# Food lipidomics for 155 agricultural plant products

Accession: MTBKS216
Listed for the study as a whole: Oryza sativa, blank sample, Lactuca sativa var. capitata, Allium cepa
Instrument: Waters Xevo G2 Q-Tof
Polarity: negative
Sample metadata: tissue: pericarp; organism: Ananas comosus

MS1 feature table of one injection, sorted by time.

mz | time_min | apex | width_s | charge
320.713 | 8.82 | 5.6e2 | 4 | -
137.031 | 8.82 | 5.3e2 | 1 | -
322.716 | 8.82 | 5.1e2 | 3 | -
195.810 | 8.82 | 4.5e2 | 2 | -
219.845 | 8.82 | 4.2e2 | 1 | -
159.974 | 8.83 | 4.3e2 | 3 | -
182.840 | 8.83 | 3.4e2 | 2 | -
136.051 | 8.83 | 2.3e2 | 2 | -
221.847 | 8.83 | 6.4e2 | 3 | -
693.439 | 8.83 | 3.4e2 | 2 | -
672.469 | 8.84 | 4.8e2 | 3 | -
697.482 | 8.84 | 7.0e2 | 5 | -
674.484 | 8.84 | 2.5e2 | 1 | -
142.884 | 8.85 | 4.0e2 | 3 | -
121.042 | 8.85 | 3.1e2 | 3 | -
243.899 | 8.85 | 2.2e2 | 2 | -
485.280 | 8.86 | 4.1e2 | 2 | -
160.891 | 8.86 | 2.5e2 | 2 | -
997.817 | 8.86 | 2.3e2 | 2 | -
669.453 | 8.87 | 6.0e2 | 7 | -
195.814 | 8.87 | 5.6e2 | 2 | -
696.475 | 8.87 | 3.2e2 | 3 | -
115.003 | 8.87 | 2.2e2 | 2 | -
299.204 | 8.88 | 6.4e2 | 3 | -
123.056 | 8.88 | 2.9e2 | 2 | -
699.500 | 8.88 | 7.4e2 | 6 | -
197.809 | 8.89 | 7.1e2 | 13 | -
195.810 | 8.89 | 5.0e2 | 2 | -
134.035 | 8.89 | 4.5e2 | 1 | -
219.846 | 8.89 | 3.7e2 | 3 | -
257.820 | 8.90 | 2.4e2 | 3 | -
300.199 | 8.90 | 2.1e2 | 1 | -
137.024 | 8.91 | 2.0e2 | 2 | -
672.477 | 8.91 | 4.0e2 | 4 | -
324.715 | 8.91 | 2.5e2 | 7 | -
182.043 | 8.91 | 5.3e2 | 2 | -
696.460 | 8.91 | 3.1e2 | 5 | -
142.882 | 8.92 | 6.2e2 | 2 | -
146.970 | 8.92 | 4.8e2 | 2 | -
759.463 | 8.92 | 3.7e2 | 1 | -
243.958 | 8.93 | 2.7e2 | 2 | -
430.629 | 8.93 | 2.5e2 | 2 | -
700.493 | 8.94 | 3.4e2 | 2 | -
101.936 | 8.94 | 3.0e2 | 6 | -
693.448 | 8.94 | 2.7e2 | 4 | -
111.007 | 8.94 | 2.1e2 | 3 | -
319.228 | 8.94 | 2.9e2 | 2 | -
162.840 | 8.94 | 2.0e2 | 2 | -
199.800 | 8.95 | 2.5e2 | 3 | -
432.624 | 8.96 | 2.4e2 | 2 | -
144.886 | 8.96 | 4.4e2 | 2 | -
221.840 | 8.96 | 2.1e2 | 3 | -
320.717 | 8.97 | 5.1e2 | 1 | -
134.035 | 8.97 | 2.4e2 | 2 | -
318.717 | 8.97 | 2.2e2 | 2 | -
142.884 | 8.97 | 3.8e2 | 5 | -
115.004 | 8.97 | 2.1e2 | 3 | -
257.824 | 8.98 | 3.1e2 | 1 | -
221.848 | 8.98 | 3.0e2 | 2 | -
182.836 | 8.99 | 3.3e2 | 2 | -
697.481 | 8.99 | 6.2e2 | 3 | -
674.478 | 8.99 | 3.4e2 | 4 | -
698.487 | 9.00 | 2.8e2 | 2 | -
123.053 | 9.00 | 2.1e2 | 2 | -
322.709 | 9.01 | 6.5e2 | 3 | -
319.225 | 9.01 | 4.7e2 | 1 | -
324.715 | 9.01 | 2.6e2 | 3 | -
219.845 | 9.02 | 5.2e2 | 7 | -
672.464 | 9.02 | 2.7e2 | 2 | -
695.470 | 9.03 | 7.3e2 | 3 | -
187.941 | 9.03 | 5.2e2 | 1 | -
195.813 | 9.04 | 5.5e2 | 4 | -
134.037 | 9.04 | 5.0e2 | 1 | -
697.479 | 9.04 | 4.2e2 | 4 | -
322.720 | 9.04 | 6.4e2 | 3 | -
695.459 | 9.04 | 6.0e2 | 4 | -
672.474 | 9.04 | 5.8e2 | 2 | -
106.043 | 9.04 | 4.2e2 | 1 | -
136.053 | 9.04 | 3.2e2 | 2 | -
219.850 | 9.05 | 3.3e2 | 3 | -
699.493 | 9.05 | 7.0e2 | 4 | -
159.975 | 9.05 | 3.6e2 | 4 | -
221.843 | 9.05 | 2.7e2 | 2 | -
758.454 | 9.06 | 2.5e2 | 3 | -
693.446 | 9.06 | 2.8e2 | 4 | -
139.009 | 9.07 | 2.8e2 | 2 | -
243.952 | 9.07 | 2.6e2 | 2 | -
133.015 | 9.07 | 6.5e2 | 3 | -
699.509 | 9.08 | 7.3e2 | 3 | -
320.716 | 9.08 | 5.8e2 | 3 | -
157.930 | 9.08 | 3.2e2 | 1 | -
671.466 | 9.08 | 8.3e2 | 4 | -
142.883 | 9.09 | 3.5e2 | 5 | -
144.054 | 9.09 | 2.6e2 | 2 | -
134.897 | 9.09 | 2.1e2 | 2 | -
674.482 | 9.09 | 4.0e2 | 4 | -
123.055 | 9.09 | 2.1e2 | 2 | -
695.472 | 9.09 | 4.9e2 | 4 | -
127.051 | 9.10 | 2.5e2 | 2 | -
698.485 | 9.11 | 3.5e2 | 3 | -
324.710 | 9.11 | 3.2e2 | 2 | -
697.473 | 9.11 | 5.5e2 | 3 | -
672.461 | 9.11 | 4.0e2 | 2 | -
669.450 | 9.11 | 3.1e2 | 3 | -
231.937 | 9.11 | 3.1e2 | 1 | -
485.291 | 9.11 | 2.7e2 | 4 | -
756.452 | 9.12 | 3.7e2 | 2 | -
734.457 | 9.12 | 3.5e2 | 2 | -
106.040 | 9.12 | 2.8e2 | 2 | -
187.945 | 9.13 | 2.4e2 | 3 | -
320.715 | 9.13 | 3.2e2 | 2 | -
136.049 | 9.13 | 2.8e2 | 1 | -
102.931 | 9.14 | 2.7e2 | 2 | -
322.719 | 9.14 | 7.3e2 | 3 | -
197.808 | 9.14 | 5.9e2 | 3 | -
696.467 | 9.14 | 3.2e2 | 2 | -
195.816 | 9.15 | 5.2e2 | 2 | -
146.969 | 9.15 | 3.6e2 | 2 | -
162.843 | 9.15 | 2.7e2 | 2 | -
673.474 | 9.16 | 6.9e2 | 9 | -
144.881 | 9.16 | 6.3e2 | 5 | -
320.721 | 9.16 | 5.3e2 | 8 | -
142.886 | 9.16 | 4.5e2 | 1 | -
344.188 | 9.16 | 2.0e2 | 3 | -
221.846 | 9.16 | 4.4e2 | 5 | -
226.900 | 9.16 | 2.9e2 | 2 | -
148.054 | 9.16 | 2.2e2 | 5 | -
219.841 | 9.17 | 5.8e2 | 2 | -
121.038 | 9.17 | 3.1e2 | 2 | -
734.471 | 9.17 | 2.0e2 | 2 | -
137.026 | 9.17 | 2.3e2 | 2 | -
673.486 | 9.18 | 6.5e2 | 5 | -
195.811 | 9.18 | 7.6e2 | 1 | -
322.710 | 9.18 | 4.0e2 | 2 | -
106.045 | 9.18 | 2.3e2 | 2 | -
1007.860 | 9.19 | 5.4e2 | 2 | -
159.984 | 9.19 | 2.8e2 | 3 | -
485.278 | 9.19 | 2.6e2 | 2 | -
243.951 | 9.20 | 3.2e2 | 1 | -
700.497 | 9.20 | 2.1e2 | 3 | -
318.716 | 9.21 | 3.9e2 | 2 | -
324.714 | 9.21 | 3.3e2 | 2 | -
146.965 | 9.22 | 5.2e2 | 2 | -
669.458 | 9.22 | 3.9e2 | 3 | -
699.495 | 9.23 | 5.6e2 | 7 | -
182.838 | 9.23 | 3.7e2 | 2 | -
123.059 | 9.23 | 3.7e2 | 2 | -
148.054 | 9.23 | 2.6e2 | 2 | -
197.806 | 9.23 | 5.8e2 | 3 | -
696.477 | 9.23 | 2.8e2 | 2 | -
134.034 | 9.23 | 2.7e2 | 3 | -
1007.846 | 9.24 | 6.2e2 | 3 | -
119.946 | 9.25 | 3.8e2 | 1 | -
191.026 | 9.26 | 3.4e2 | 2 | -
286.758 | 9.26 | 2.3e2 | 2 | -
344.182 | 9.26 | 2.1e2 | 1 | -
123.057 | 9.26 | 3.3e2 | 2 | -
697.472 | 9.26 | 4.6e2 | 5 | -
219.843 | 9.26 | 3.3e2 | 3 | -
162.894 | 9.26 | 2.8e2 | 2 | -
696.451 | 9.26 | 2.7e2 | 2 | -
243.953 | 9.26 | 2.1e2 | 2 | -
673.475 | 9.27 | 7.3e2 | 3 | -
195.813 | 9.27 | 4.2e2 | 4 | -
148.054 | 9.27 | 2.2e2 | 5 | -
299.200 | 9.28 | 8.2e2 | 7 | -
1024.841 | 9.28 | 3.0e2 | 2 | -
695.469 | 9.28 | 4.5e2 | 2 | -
115.001 | 9.29 | 3.6e2 | 3 | -
674.481 | 9.29 | 3.0e2 | 2 | -
322.717 | 9.30 | 5.4e2 | 2 | -
130.041 | 9.30 | 2.4e2 | 3 | -
700.502 | 9.30 | 4.0e2 | 2 | -
673.484 | 9.31 | 7.0e2 | 2 | -
197.804 | 9.31 | 5.0e2 | 2 | -
101.934 | 9.31 | 3.0e2 | 2 | -
322.709 | 9.31 | 3.0e2 | 2 | -
144.882 | 9.31 | 6.2e2 | 7 | -
492.115 | 9.31 | 3.2e2 | 2 | -
107.024 | 9.32 | 2.4e2 | 5 | -
697.482 | 9.32 | 3.6e2 | 2 | -
695.459 | 9.32 | 3.2e2 | 2 | -
159.977 | 9.32 | 2.9e2 | 2 | -
696.475 | 9.32 | 2.4e2 | 4 | -
142.880 | 9.33 | 6.6e2 | 2 | -
669.446 | 9.33 | 3.9e2 | 3 | -
127.051 | 9.33 | 3.4e2 | 2 | -
1008.863 | 9.34 | 2.9e2 | 2 | -
101.931 | 9.34 | 3.7e2 | 2 | -
201.955 | 9.34 | 3.0e2 | 2 | -
133.038 | 9.35 | 2.9e2 | 1 | -
293.176 | 9.35 | 2.0e2 | 2 | -
257.821 | 9.35 | 5.0e2 | 5 | -
187.944 | 9.35 | 3.4e2 | 2 | -
144.879 | 9.36 | 5.5e2 | 2 | -
115.918 | 9.36 | 2.1e2 | 1 | -
219.841 | 9.37 | 4.5e2 | 2 | -
138.020 | 9.37 | 2.6e2 | 3 | -
673.493 | 9.37 | 4.2e2 | 4 | 1
204.937 | 9.37 | 2.9e2 | 1 | -
